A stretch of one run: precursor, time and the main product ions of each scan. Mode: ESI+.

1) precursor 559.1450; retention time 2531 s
strong (>30%): 559.1440
weak (<5%): 357.0739

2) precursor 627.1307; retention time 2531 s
strong (>30%): 559.1429 560.1428 561.1422
medium (5-30%): 211.0219 541.1299 542.1336 562.1407 581.1280 583.1171
weak (<5%): 137.0039

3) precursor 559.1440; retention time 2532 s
strong (>30%): 559.1438
weak (<5%): 357.0740

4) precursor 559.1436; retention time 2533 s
strong (>30%): 559.1434
weak (<5%): 357.0728

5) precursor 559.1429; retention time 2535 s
strong (>30%): 559.1428
weak (<5%): 225.0469 227.0499 268.9937 285.0158 286.0084 356.0799 357.0735 358.0799

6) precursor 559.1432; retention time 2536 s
strong (>30%): 559.1427
weak (<5%): 146.9820 169.0538 207.0346 209.0380 216.9247 217.0887 224.0649 226.0503 226.0742 226.9560 241.1429 272.2694 281.0572 285.0160 287.0099 287.1966 288.1949 297.0792 298.0945 299.0750 355.0740 356.0747 357.0773 357.1552 358.0710 407.3066 543.0979

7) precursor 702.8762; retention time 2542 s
strong (>30%): 226.9559
medium (5-30%): 158.9672 294.9430 295.9459 362.9351 430.9229 498.9026
weak (<5%): 90.9782

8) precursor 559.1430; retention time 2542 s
strong (>30%): 559.1409
medium (5-30%): 287.2009
weak (<5%): 158.1274 158.9636 216.9214 225.0648 298.9086 355.0428 358.0760 407.1324 494.3498 546.8159 557.3114 557.3651 557.4443 557.5020

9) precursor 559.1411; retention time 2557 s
strong (>30%): 559.1414
medium (5-30%): 135.0050 158.9691 225.0633 226.9530 251.1279 283.2677 286.1765 307.1184 337.0825 357.0715 556.4360 556.4688

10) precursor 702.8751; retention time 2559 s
strong (>30%): 226.9564
medium (5-30%): 158.9672 294.9448 362.9356 430.9201
weak (<5%): 227.9575

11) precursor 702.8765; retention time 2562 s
strong (>30%): 226.9565
medium (5-30%): 158.9674 227.9586 294.9429 362.9329 430.9200

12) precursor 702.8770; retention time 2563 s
strong (>30%): 226.9565
medium (5-30%): 158.9661 227.9585 294.9427 362.9333 430.9258

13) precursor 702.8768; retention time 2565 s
strong (>30%): 226.9562
medium (5-30%): 158.9684 227.9588 294.9446 362.9321 363.9390 430.9272

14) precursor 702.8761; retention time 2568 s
strong (>30%): 226.9562
medium (5-30%): 158.9668 294.9462 362.9349 363.9361 430.9217

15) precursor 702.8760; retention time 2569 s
strong (>30%): 226.9561
medium (5-30%): 158.9674 294.9455 362.9360 430.9244

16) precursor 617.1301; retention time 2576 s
strong (>30%): 617.1288
medium (5-30%): 226.9585 362.9353 481.2717 496.3345
weak (<5%): 223.0709 224.1857 286.0084 301.0591 355.0718 356.0776 375.3430 559.4465 601.3691 615.3608 615.5916

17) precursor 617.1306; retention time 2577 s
strong (>30%): 617.1296
medium (5-30%): 226.9499 481.2632
weak (<5%): 139.1510 158.9661 171.1206 281.0564 283.0769 294.9330 298.0807 301.0598 302.0670 343.1328 343.2213 356.0652 357.0651 469.9435

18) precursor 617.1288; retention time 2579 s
strong (>30%): 617.1302
medium (5-30%): 158.9661 281.0524 481.2780 482.2761
weak (<5%): 135.0004 223.0675 226.9534 228.0457 245.0398 279.0667 283.0439 285.0307 301.0666 345.2392 367.2321 597.5378 615.0896 615.4760 615.5947

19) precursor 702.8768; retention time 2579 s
strong (>30%): 226.9560
medium (5-30%): 158.9666 227.9575 294.9440 362.9347 430.9219

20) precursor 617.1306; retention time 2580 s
strong (>30%): 617.1295
medium (5-30%): 223.0675 226.9566 280.0275 284.0656 301.0686
weak (<5%): 224.0745 225.0754 252.2604 271.1289 285.0038 297.0860 299.0739 300.0717 302.0743 357.0848 358.0878 364.3230 430.9221 457.1353 481.2701 498.9293 614.3512

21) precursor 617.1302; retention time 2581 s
strong (>30%): 617.1280
medium (5-30%): 223.0650 226.9537 230.9766 265.9755 281.0682 281.9406 298.0876 299.0652 301.0955 303.2385 356.1151 357.0710 358.0713 401.9511 413.2027 479.2914 481.2684 481.9548 614.1776 614.5078
weak (<5%): 300.0758 356.0798

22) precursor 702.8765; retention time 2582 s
strong (>30%): 226.9563
medium (5-30%): 158.9698 294.9437 362.9322 430.9186

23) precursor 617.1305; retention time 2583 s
strong (>30%): 617.1315
medium (5-30%): 299.0691 481.2658
weak (<5%): 158.9761 206.9818 224.0726 225.0434 226.9546 281.0566 282.0591 283.0545 285.0374 320.1572 343.1660 463.2347 482.2758 547.3600 614.2762 615.2178 615.4496 615.5881

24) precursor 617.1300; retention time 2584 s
strong (>30%): 617.1302
medium (5-30%): 223.0677 226.9473 299.0707 302.0589 473.9391 549.3389
weak (<5%): 105.0051 120.9845 161.0840 207.0333 300.0682 301.0595 317.2501 355.0765 358.0727 479.3436 481.2710 482.2725 483.2758 615.3461 615.4572

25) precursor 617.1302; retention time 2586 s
strong (>30%): 617.1309
medium (5-30%): 284.0580 299.0698 615.5894
weak (<5%): 223.0690 224.0667 225.0260 226.9301 226.9605 242.9278 265.9697 281.0593 283.0535 300.0634 301.0652 343.2280 356.0711 357.0774 370.0878 481.2712 551.3693 614.5818

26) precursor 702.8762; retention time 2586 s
strong (>30%): 226.9561
medium (5-30%): 158.9678 227.9578 294.9468 362.9341
weak (<5%): 228.9615 296.9455

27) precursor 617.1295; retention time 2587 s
strong (>30%): 617.1287
medium (5-30%): 265.9773 615.6025
weak (<5%): 209.0207 223.0663 281.0033 284.0647 297.0791 301.0676 309.9894 325.3547 337.2394 355.0765 358.0765 431.9133 481.2656 615.4277

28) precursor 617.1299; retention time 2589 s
strong (>30%): 617.1295
medium (5-30%): 481.2692 615.3800
weak (<5%): 158.9682 220.0725 223.0679 226.0436 226.9562 299.0741 357.0561 357.0851 358.0784 413.2552 465.3941 482.2758 578.3258

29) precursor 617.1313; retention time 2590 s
strong (>30%): 617.1285
medium (5-30%): 224.0660 299.0672 477.1477 481.2738
weak (<5%): 135.0073 223.0698 225.0376 226.9584 241.0843 258.1334 282.0548 283.0583 294.9445 303.0723 357.0775 358.0709 393.3195 399.2022 401.9471 420.0127 430.9156 613.3605 613.4955 615.4082

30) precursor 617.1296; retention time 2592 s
strong (>30%): 617.1330
medium (5-30%): 106.9537 177.0901 223.0716 226.9586 280.0408 300.0731 301.0628 393.2249 403.2477 481.2779 583.9195 614.2072 614.3403 615.5297 615.5777
weak (<5%): 432.2823

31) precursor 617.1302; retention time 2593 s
strong (>30%): 617.1310
medium (5-30%): 158.9614 223.0707 226.9630 265.9676 281.0066 298.0807 300.0695 343.1255 355.0728 402.2980 481.2797 485.0941 614.3218

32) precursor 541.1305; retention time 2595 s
strong (>30%): 541.1292
medium (5-30%): 129.9906 135.0057 300.0646 361.0588
weak (<5%): 123.1174 132.9923 158.9637 167.0587 197.9766 201.9693 223.0736 240.0974 241.0997 267.2110 299.1287 339.1665 417.0367 418.0481 473.3333 539.2869 539.3621

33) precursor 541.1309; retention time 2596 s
strong (>30%): 541.1315
medium (5-30%): 129.9884 135.0048 328.9655
weak (<5%): 132.9873 137.0318 148.0687 150.0497 155.1115 158.9700 161.0284 167.0536 168.0548 200.9575 226.9587 259.1311 265.9611 281.0543 283.0563 299.0630 301.0663 302.0797 303.0688 314.8711 361.0248 415.0416 452.1452 455.2411

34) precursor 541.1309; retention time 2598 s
strong (>30%): 541.1309
medium (5-30%): 129.9896 135.0062 226.9602 283.0511
weak (<5%): 122.0980 140.1473 270.9866 281.0499 301.0663 328.9763 344.9806 346.2300 346.9812 401.2697 472.2953 539.2632

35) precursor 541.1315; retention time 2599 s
strong (>30%): 541.1309
medium (5-30%): 135.0051 270.9858
weak (<5%): 90.9820 129.9932 149.0454 167.0613 179.1270 203.0700 239.1371 281.0666 299.0599 300.0682 301.0722 302.0541 347.9896 419.0473

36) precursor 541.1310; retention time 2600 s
strong (>30%): 541.1317
medium (5-30%): 135.0094 158.9661 203.0020 226.9504
weak (<5%): 129.9882 179.0898 225.0797 272.2005 281.0533 283.0504 299.0682 300.0577 303.0515 418.0331 499.4002 538.3574 539.2574

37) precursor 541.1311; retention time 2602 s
strong (>30%): 541.1304
medium (5-30%): 135.0045
weak (<5%): 106.9537 129.9879 150.0440 158.9699 197.9801 200.9569 203.0700 226.9584 239.0971 242.9330 270.9897 283.0508 284.0597 300.0672 301.0628 302.0762 328.9610 411.3253 417.0654 475.2472 505.1219 532.9835 539.2310 539.2910

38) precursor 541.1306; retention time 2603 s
strong (>30%): 541.1309
medium (5-30%): 135.0055 158.9653 200.9561
weak (<5%): 141.1211 150.0594 198.9847 207.0362 226.9538 239.0928 240.0974 250.1866 268.0047 270.9847 282.0656 301.0615 346.9741 361.0432 362.0381 412.1000 417.0188 418.0497 471.0692 505.0771 539.2715 539.4738

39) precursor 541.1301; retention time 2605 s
strong (>30%): 541.1307
medium (5-30%): 129.9890 135.0034 226.9555
weak (<5%): 78.0180 132.9888 133.0874 147.0699 149.0489 158.9703 197.9766 221.1741 270.9799 283.0836 300.0707 317.1969 345.9821 346.9778 360.0190 362.9315 373.1120 379.3328 379.9256 471.0813 472.2913

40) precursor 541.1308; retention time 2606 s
strong (>30%): 541.1315
medium (5-30%): 135.0059 299.0643
weak (<5%): 132.9910 149.0454 158.9673 225.0559 226.9573 239.0987 283.0368 284.0515 301.0743 405.3227 417.0423 504.3133 537.1690 539.2771

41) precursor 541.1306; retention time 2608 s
strong (>30%): 541.1309
medium (5-30%): 135.0046
weak (<5%): 129.9906 133.0874 136.0119 147.0712 158.9678 202.9991 207.0358 226.9571 232.9389 239.1002 270.9807 281.0575 294.9410 299.0612 300.0751 301.0607 419.0387 449.3970 539.4548

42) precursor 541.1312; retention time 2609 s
strong (>30%): 541.1307
medium (5-30%): 129.9890 135.0058 301.0704
weak (<5%): 130.9900 136.0119 158.9672 197.9749 209.0150 226.9534 264.9406 270.9848 282.2813 299.0702 300.0662 341.1524 361.0135 501.3305 539.2694 539.4357

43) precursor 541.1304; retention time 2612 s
strong (>30%): 541.1299
medium (5-30%): 135.0050 200.9576 226.9605
weak (<5%): 129.9900 132.9956 147.0674 150.0479 158.9643 197.9832 223.0944 265.9741 266.9803 282.0554 285.1884 289.9020 299.0674 301.0696 349.9806 481.2828 539.3936

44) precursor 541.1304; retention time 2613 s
strong (>30%): 541.1317
medium (5-30%): 135.0047 283.0549
weak (<5%): 120.9692 129.9900 147.0712 158.9725 202.9963 226.9585 239.1002 270.9800 301.0618 345.9969 447.2162 495.4755 538.6586

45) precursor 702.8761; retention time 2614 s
strong (>30%): 226.9562
medium (5-30%): 158.9671 294.9442 362.9327 430.9235

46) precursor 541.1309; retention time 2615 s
strong (>30%): 541.1324
medium (5-30%): 135.0047 417.0513
weak (<5%): 100.9756 120.9670 129.9919 133.0874 158.9647 169.0564 200.9645 223.0813 233.1545 283.0652 285.0307 299.0680 301.0627 302.0713 336.2616 346.9778 366.2763 401.2976 420.0249 471.3282 539.4130

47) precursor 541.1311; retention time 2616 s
strong (>30%): 541.1288
medium (5-30%): 135.0063 158.9697
weak (<5%): 90.9782 130.9945 148.0713 265.9635 270.9964 281.0553 283.0602 288.1308 297.0826 299.0643 360.0395 361.0286 438.8126

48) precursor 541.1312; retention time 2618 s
strong (>30%): 541.1313
medium (5-30%): 129.9873 135.0043 419.0434
weak (<5%): 148.0712 149.0466 158.9647 210.1088 217.1297 243.0952 270.9841 301.0725 328.9691 344.9732 539.2715 539.4089

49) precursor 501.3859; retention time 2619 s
strong (>30%): 158.9675 501.3865
medium (5-30%): 226.9565
weak (<5%): 90.9790 120.9932 141.1140 159.9717 160.9732 175.0207 227.9629 228.9614 229.0135 294.9513 362.9391 372.7395 435.2254 437.2267 482.1338 499.3683

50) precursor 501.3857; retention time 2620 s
strong (>30%): 501.3858
medium (5-30%): 158.9665 226.9555
weak (<5%): 90.9784 110.0625 159.9713 275.2798 294.9445 384.2865 416.2923 499.1431

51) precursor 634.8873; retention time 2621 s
strong (>30%): 226.9565
medium (5-30%): 158.9661 294.9441 362.9370
weak (<5%): 397.2793

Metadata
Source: Pseudomonas aeruginosa
Mass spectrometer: maXis
Preparation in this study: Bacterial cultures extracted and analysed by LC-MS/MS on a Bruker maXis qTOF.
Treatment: pyocyanin
Strain: PAO1 phzF2 transposon mutant
Genotype: phzF2 transposon insertion mutant
Data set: Paeruginosa PAO1 - PhzF2 metabolomics
Repository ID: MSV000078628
